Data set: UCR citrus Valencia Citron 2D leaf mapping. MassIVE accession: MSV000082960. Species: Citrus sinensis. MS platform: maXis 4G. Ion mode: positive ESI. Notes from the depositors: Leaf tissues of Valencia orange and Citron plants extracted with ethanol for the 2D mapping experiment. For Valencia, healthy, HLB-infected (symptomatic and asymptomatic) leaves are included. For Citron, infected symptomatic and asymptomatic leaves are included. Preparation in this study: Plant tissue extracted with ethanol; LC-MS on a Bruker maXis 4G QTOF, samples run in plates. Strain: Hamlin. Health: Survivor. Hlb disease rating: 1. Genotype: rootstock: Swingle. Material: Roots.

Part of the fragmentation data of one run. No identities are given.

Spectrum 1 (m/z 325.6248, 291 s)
mass | Abund
132.976 | 24
148.053 | 27
155.081 | 19
160.953 | 17
163.060 | 23
171.083 | 17
173.067 | 21
187.101 | 18
189.055 | 20
207.047 | 23
209.070 | 24
211.073 | 21
219.080 | 18
225.090 | 24
231.059 | 17
232.919 | 30
235.079 | 21
238.034 | 24
239.069 | 42
241.046 | 53
242.056 | 21
242.083 | 20
256.059 | 20
259.093 | 32
266.077 | 23
271.096 | 100
272.088 | 25
281.125 | 21
282.097 | 28
284.083 | 21
285.115 | 48
285.259 | 20
286.111 | 22
289.168 | 26
289.969 | 17
313.054 | 18

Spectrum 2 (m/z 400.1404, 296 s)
mass | Abund
90.978 | 6
98.975 | 7
136.010 | 9
152.038 | 6
169.099 | 3
189.134 | 7
195.105 | 9
210.926 | 5
216.021 | 4
228.198 | 5
247.084 | 7
248.939 | 5
250.158 | 8
259.095 | 8
270.073 | 6
280.061 | 8
285.097 | 11
298.107 | 6
299.027 | 5
312.097 | 8
326.104 | 16
327.103 | 11
338.176 | 6
345.196 | 6
352.847 | 8
355.147 | 4
356.864 | 7
369.113 | 6
372.078 | 4
373.107 | 7
385.233 | 5
398.135 | 10
400.137 | 100

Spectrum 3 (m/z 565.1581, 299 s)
mass | Abund
89.057 | 4
109.102 | 4
122.084 | 6
131.045 | 4
135.045 | 5
161.061 | 5
165.941 | 4
167.075 | 4
188.006 | 4
199.079 | 5
229.087 | 8
261.179 | 4
267.160 | 4
272.087 | 11
284.063 | 6
294.019 | 8
294.073 | 100
295.002 | 7
295.085 | 5
302.098 | 5
312.124 | 4
318.959 | 5
323.175 | 5
328.043 | 5
337.108 | 19
347.149 | 5
352.236 | 6
421.090 | 4
433.167 | 4
466.299 | 4
474.111 | 4
474.687 | 4
509.203 | 5
519.898 | 4
546.729 | 7
563.205 | 7

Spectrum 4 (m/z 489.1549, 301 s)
mass | Abund
93.070 | 8
117.998 | 14
120.086 | 11
123.040 | 8
123.090 | 9
153.072 | 13
165.071 | 11
175.037 | 57
181.067 | 9
187.039 | 15
201.048 | 11
209.058 | 9
215.066 | 9
241.090 | 20
243.096 | 32
244.103 | 9
261.198 | 14
263.145 | 9
267.098 | 32
268.123 | 13
269.131 | 12
285.110 | 100
289.928 | 10
324.150 | 9
331.032 | 10
353.146 | 8
362.118 | 10
381.091 | 9
411.862 | 9
445.664 | 11
463.125 | 19
471.203 | 9
473.155 | 12
474.200 | 9
475.247 | 16
487.177 | 14

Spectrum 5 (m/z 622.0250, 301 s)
mass | Abund
109.027 | 5
131.087 | 5
145.066 | 6
182.074 | 4
197.083 | 6
208.063 | 7
211.117 | 6
212.921 | 5
214.070 | 6
216.969 | 4
240.038 | 5
253.918 | 5
259.066 | 13
267.938 | 6
277.700 | 5
287.947 | 6
291.939 | 5
318.133 | 8
340.116 | 5
351.964 | 6
353.130 | 13
354.943 | 7
390.024 | 5
395.234 | 6
398.276 | 5
413.979 | 7
435.658 | 8
462.119 | 7
485.103 | 7
501.262 | 5
503.062 | 5
508.290 | 7
540.004 | 10
569.367 | 5
584.319 | 5
622.027 | 100

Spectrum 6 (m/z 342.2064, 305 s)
mass | Abund
86.023 | 4
106.047 | 6
109.064 | 2
121.032 | 6
144.053 | 4
163.074 | 6
164.072 | 14
180.067 | 53
180.134 | 3
181.064 | 6
182.072 | 3
201.162 | 5
203.998 | 4
218.113 | 5
233.126 | 3
240.116 | 6
264.064 | 4
268.936 | 7
272.949 | 3
281.086 | 3
283.092 | 4
286.073 | 10
291.319 | 4
299.027 | 2
310.070 | 7
325.098 | 2
327.125 | 5
337.052 | 4
340.004 | 4
340.055 | 6
340.119 | 40
342.207 | 100

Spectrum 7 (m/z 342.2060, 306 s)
mass | Abund
96.084 | 4
98.976 | 5
121.028 | 6
134.062 | 4
152.059 | 2
161.135 | 5
163.156 | 6
167.070 | 3
180.066 | 16
181.056 | 3
182.095 | 3
213.994 | 3
217.034 | 4
226.084 | 2
228.070 | 2
230.972 | 3
237.081 | 3
256.065 | 3
267.055 | 5
268.064 | 6
277.098 | 3
280.952 | 3
281.080 | 7
282.078 | 14
287.072 | 3
299.012 | 3
308.101 | 4
310.039 | 4
310.071 | 10
322.102 | 3
325.091 | 9
331.010 | 3
337.093 | 3
339.980 | 3
340.118 | 100
342.208 | 19

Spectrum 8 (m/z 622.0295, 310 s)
mass | Abund
121.034 | 6
169.103 | 6
226.973 | 4
227.173 | 6
231.060 | 6
271.089 | 5
281.082 | 11
295.202 | 4
318.113 | 4
325.114 | 7
337.057 | 6
337.106 | 4
346.041 | 5
350.141 | 5
351.096 | 5
351.955 | 5
365.122 | 7
367.155 | 7
369.133 | 4
370.008 | 5
373.196 | 5
379.275 | 6
393.910 | 5
399.253 | 4
414.137 | 5
451.337 | 5
467.336 | 4
479.026 | 7
483.300 | 4
484.145 | 4
535.622 | 6
569.260 | 6
603.346 | 5
604.335 | 5
619.247 | 12
622.027 | 100

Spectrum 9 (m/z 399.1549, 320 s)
mass | Abund
111.044 | 4
114.061 | 5
121.049 | 5
122.061 | 10
132.062 | 3
137.026 | 7
144.057 | 3
145.063 | 9
148.045 | 5
149.998 | 4
150.055 | 100
150.137 | 3
151.061 | 7
161.100 | 13
167.058 | 11
168.063 | 22
169.077 | 4
181.123 | 3
187.071 | 8
189.054 | 3
232.041 | 5
232.059 | 5
232.094 | 9
234.113 | 44
235.115 | 10
236.120 | 4
264.999 | 3
285.059 | 3
337.265 | 5
354.245 | 4
359.684 | 3
369.158 | 3
376.069 | 4
377.150 | 4
378.102 | 5
399.152 | 80

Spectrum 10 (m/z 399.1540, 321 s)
mass | Abund
95.037 | 6
97.100 | 7
122.059 | 14
123.120 | 7
132.043 | 8
150.022 | 6
150.055 | 100
152.055 | 7
159.077 | 7
161.096 | 21
167.059 | 23
168.065 | 31
172.098 | 6
173.077 | 7
185.059 | 8
187.103 | 12
206.975 | 9
210.083 | 7
213.057 | 6
229.091 | 11
234.111 | 40
235.121 | 6
259.095 | 7
260.092 | 6
286.110 | 9
300.876 | 6
305.067 | 6
324.130 | 10
331.047 | 11
346.055 | 7
351.046 | 7
354.119 | 7
373.902 | 6
386.104 | 13
389.171 | 7
399.154 | 76

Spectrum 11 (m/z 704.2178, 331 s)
mass | Abund
175.036 | 5
201.096 | 5
205.071 | 4
229.086 | 18
230.094 | 4
231.047 | 4
242.114 | 20
251.069 | 100
252.073 | 19
257.063 | 13
257.790 | 6
259.064 | 5
260.131 | 10
266.071 | 38
269.077 | 30
270.085 | 8
275.078 | 19
285.042 | 13
286.050 | 5
303.050 | 6
344.185 | 18
348.104 | 8
362.100 | 18
366.168 | 15
371.041 | 5
371.101 | 79
371.347 | 5
372.105 | 9
380.111 | 9
445.654 | 5
476.141 | 100
477.148 | 21
479.148 | 30
485.157 | 4
496.658 | 16
513.127 | 5

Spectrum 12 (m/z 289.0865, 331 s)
mass | Abund
113.062 | 3
132.054 | 4
156.059 | 4
161.039 | 7
165.068 | 7
174.061 | 4
175.040 | 19
176.051 | 4
183.080 | 8
185.057 | 4
187.042 | 11
213.051 | 5
213.143 | 3
214.061 | 4
217.015 | 3
220.940 | 6
229.085 | 49
232.036 | 4
235.052 | 4
248.058 | 5
248.202 | 4
251.073 | 34
257.064 | 14
257.765 | 4
266.066 | 51
267.076 | 10
273.073 | 5
275.021 | 5
275.073 | 100
276.081 | 8
277.720 | 5
277.791 | 4
278.084 | 4
284.082 | 4
285.042 | 7
287.087 | 4

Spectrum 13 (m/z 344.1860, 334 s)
mass | Abund
98.980 | 10
99.090 | 13
107.084 | 8
160.076 | 7
162.051 | 7
163.074 | 9
167.077 | 10
174.056 | 9
175.041 | 9
176.010 | 12
181.091 | 6
186.105 | 7
188.070 | 17
195.028 | 9
195.077 | 7
198.050 | 6
199.077 | 8
206.110 | 6
212.106 | 9
217.000 | 8
223.107 | 6
224.104 | 15
227.079 | 14
242.117 | 100
259.094 | 10
260.132 | 20
260.157 | 13
262.886 | 7
269.090 | 12
273.084 | 8
286.082 | 13
300.127 | 11
311.135 | 6
322.157 | 8
329.126 | 8
339.046 | 11

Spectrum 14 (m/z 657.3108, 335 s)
mass | Abund
111.031 | 1
111.047 | 2
129.053 | 1
141.084 | 1
145.026 | 1
169.087 | 3
177.117 | 1
187.098 | 3
188.050 | 1
211.071 | 1
214.061 | 1
227.090 | 5
245.137 | 3
285.133 | 1
313.108 | 1
313.259 | 1
329.154 | 1
355.139 | 2
359.156 | 1
362.897 | 1
379.745 | 1
383.163 | 1
413.120 | 1
413.178 | 11
414.181 | 3
415.179 | 1
425.669 | 1
446.180 | 1
450.910 | 1
453.128 | 1
453.209 | 13
460.017 | 1
534.284 | 1
610.187 | 1
632.123 | 1
657.310 | 100

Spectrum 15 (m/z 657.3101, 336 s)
mass | Abund
127.109 | 1
130.059 | 1
151.070 | 1
187.096 | 2
191.030 | 1
227.089 | 6
227.126 | 2
228.086 | 1
231.164 | 1
232.929 | 2
245.138 | 6
246.149 | 2
267.119 | 4
275.144 | 1
305.080 | 1
311.071 | 1
327.169 | 1
344.088 | 1
356.082 | 1
373.190 | 1
413.178 | 13
414.183 | 1
415.152 | 1
415.175 | 1
419.089 | 1
438.018 | 1
453.212 | 7
454.219 | 2
530.822 | 2
532.130 | 1
575.995 | 1
595.068 | 1
616.913 | 1
619.329 | 2
652.347 | 1
657.309 | 100

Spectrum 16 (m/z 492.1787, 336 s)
mass | Abund
148.127 | 4
163.091 | 2
179.992 | 3
190.923 | 3
193.084 | 3
196.070 | 2
227.076 | 2
244.099 | 3
245.075 | 3
250.209 | 2
251.070 | 15
259.129 | 3
261.181 | 5
261.987 | 3
262.245 | 3
263.070 | 3
264.099 | 100
265.102 | 10
266.089 | 3
269.074 | 7
282.111 | 15
283.134 | 4
285.105 | 3
290.083 | 3
373.174 | 7
401.238 | 2
413.221 | 4
414.697 | 4
432.872 | 5
444.097 | 3
445.231 | 4
450.045 | 4
472.133 | 3
489.159 | 3
489.225 | 19
490.228 | 3

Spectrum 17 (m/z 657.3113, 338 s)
mass | Abund
90.977 | 2
177.054 | 3
177.105 | 2
184.112 | 2
187.100 | 3
198.769 | 2
226.168 | 2
227.084 | 5
242.086 | 2
245.138 | 2
246.139 | 2
278.930 | 2
289.157 | 2
308.077 | 2
314.075 | 2
333.209 | 3
339.145 | 3
351.949 | 3
361.080 | 3
370.191 | 2
384.215 | 2
411.202 | 2
413.176 | 10
425.263 | 2
436.170 | 3
453.161 | 3
453.203 | 7
454.194 | 3
480.132 | 2
509.274 | 2
512.847 | 2
522.034 | 2
534.184 | 3
599.290 | 2
631.298 | 2
657.311 | 100

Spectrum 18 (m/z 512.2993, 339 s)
mass | Abund
85.994 | 10
179.082 | 10
185.084 | 13
187.099 | 10
193.101 | 9
205.104 | 9
222.132 | 13
223.745 | 10
234.053 | 10
239.144 | 11
250.125 | 10
251.064 | 10
268.170 | 9
276.180 | 10
281.079 | 44
284.175 | 9
299.044 | 9
299.089 | 19
305.045 | 11
305.180 | 12
307.083 | 22
323.071 | 9
413.144 | 11
432.495 | 9
435.164 | 10
436.774 | 13
451.225 | 11
462.973 | 11
467.240 | 16
470.428 | 9
473.122 | 10
478.103 | 25
495.178 | 11
497.258 | 11
509.111 | 10
512.303 | 100

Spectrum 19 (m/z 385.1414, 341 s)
mass | Abund
136.038 | 100
137.044 | 7
143.085 | 10
145.067 | 9
154.052 | 15
159.078 | 9
161.058 | 16
175.044 | 13
176.038 | 10
176.112 | 25
177.010 | 9
177.044 | 7
188.973 | 9
189.058 | 11
202.089 | 6
207.088 | 7
214.124 | 8
215.069 | 7
220.098 | 91
229.089 | 9
230.815 | 17
241.000 | 9
267.106 | 9
286.076 | 6
292.110 | 7
301.915 | 7
337.153 | 7
339.024 | 11
348.219 | 6
357.908 | 8
364.043 | 7
366.223 | 7
382.851 | 6
383.099 | 11
383.433 | 8
385.142 | 12

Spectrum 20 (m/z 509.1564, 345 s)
mass | Abund
155.046 | 5
162.132 | 4
188.082 | 4
196.111 | 4
201.054 | 7
229.052 | 5
229.069 | 5
249.181 | 7
251.066 | 51
251.126 | 8
252.040 | 6
252.071 | 19
256.130 | 4
259.099 | 12
260.098 | 8
269.078 | 12
269.100 | 9
270.078 | 7
272.071 | 5
281.043 | 5
281.077 | 100
282.089 | 7
283.080 | 5
290.693 | 4
299.089 | 40
300.085 | 5
300.113 | 5
322.111 | 5
380.082 | 5
401.125 | 5
416.123 | 5
437.141 | 6
450.421 | 4
505.200 | 4
506.154 | 6
509.163 | 5

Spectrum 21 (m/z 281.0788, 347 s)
mass | Abund
281.079 | 100

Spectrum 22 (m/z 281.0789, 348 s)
mass | Abund
181.088 | 4
196.112 | 2
266.156 | 2
281.079 | 100

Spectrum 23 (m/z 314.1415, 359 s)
mass | Abund
120.046 | 10
149.058 | 11
187.060 | 3
215.057 | 4
257.077 | 4
258.074 | 11
272.096 | 5
284.055 | 10
284.089 | 4
286.072 | 100
287.073 | 10
300.087 | 4
301.095 | 10

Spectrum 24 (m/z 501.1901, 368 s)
mass | Abund
189.056 | 7
201.040 | 2
202.048 | 2
205.050 | 7
216.064 | 3
217.051 | 7
217.087 | 3
218.053 | 2
229.085 | 4
230.044 | 4
243.101 | 13
244.062 | 17
245.065 | 4
258.076 | 2
259.097 | 100
260.100 | 14
272.056 | 37
273.063 | 59
274.068 | 10

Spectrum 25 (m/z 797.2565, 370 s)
mass | Abund
270.079 | 3
281.078 | 100
282.083 | 19
299.089 | 34
300.093 | 5
322.104 | 2
326.148 | 2
539.168 | 47
540.169 | 14

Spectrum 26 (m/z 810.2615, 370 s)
mass | Abund
140.063 | 2
193.048 | 3
201.051 | 2
226.085 | 2
255.096 | 2
270.081 | 2
282.152 | 2
284.051 | 3
296.099 | 2
309.872 | 2
310.108 | 28
311.114 | 4
324.129 | 2
326.138 | 3
338.030 | 2
338.102 | 44
339.110 | 5
351.048 | 2
415.227 | 2
419.031 | 2
508.192 | 2
552.126 | 2
562.168 | 3
664.209 | 5
677.179 | 3
688.218 | 2
689.150 | 2
689.187 | 2
689.225 | 2
706.150 | 3
706.213 | 20
707.221 | 8
724.220 | 23
724.837 | 2
725.232 | 9
810.262 | 100

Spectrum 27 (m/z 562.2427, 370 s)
mass | Abund
81.030 | 4
149.019 | 3
161.133 | 4
203.181 | 3
213.094 | 3
242.086 | 3
243.172 | 17
244.171 | 5
245.076 | 3
259.097 | 100
260.099 | 11
271.097 | 3
273.063 | 5
281.076 | 4
282.088 | 3
282.126 | 3
301.921 | 5
303.193 | 51
304.128 | 8
304.155 | 29
304.190 | 8
305.161 | 7
307.193 | 5
324.114 | 3
334.063 | 3
337.100 | 5
387.305 | 4
393.076 | 3
414.089 | 3
458.871 | 3
474.788 | 3
494.094 | 4
522.191 | 4
531.090 | 3
536.164 | 4
538.649 | 4

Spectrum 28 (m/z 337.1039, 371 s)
mass | Abund
95.086 | 4
121.030 | 7
121.102 | 6
133.026 | 6
147.048 | 5
164.026 | 11
169.095 | 7
177.056 | 6
177.124 | 4
187.031 | 6
194.009 | 4
201.018 | 3
212.032 | 9
213.097 | 3
215.139 | 5
234.149 | 5
237.154 | 6
256.981 | 5
278.877 | 4
287.071 | 6
309.092 | 4
310.061 | 5
311.047 | 5
314.372 | 5
319.195 | 6
319.241 | 8
320.045 | 7
335.101 | 5
335.190 | 7
335.214 | 11
337.103 | 100

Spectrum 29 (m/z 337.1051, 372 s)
mass | Abund
105.069 | 5
133.103 | 6
190.049 | 4
206.094 | 7
219.025 | 3
223.002 | 6
258.940 | 5
270.072 | 7
282.084 | 13
290.082 | 8
305.084 | 7
306.162 | 12
310.068 | 6
321.054 | 6
333.150 | 4
337.104 | 100

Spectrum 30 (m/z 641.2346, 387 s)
mass | Abund
233.081 | 17
234.078 | 2
275.091 | 2
297.073 | 31
298.076 | 10
315.085 | 32
316.085 | 5
351.119 | 3
397.168 | 3
399.142 | 100
400.145 | 13
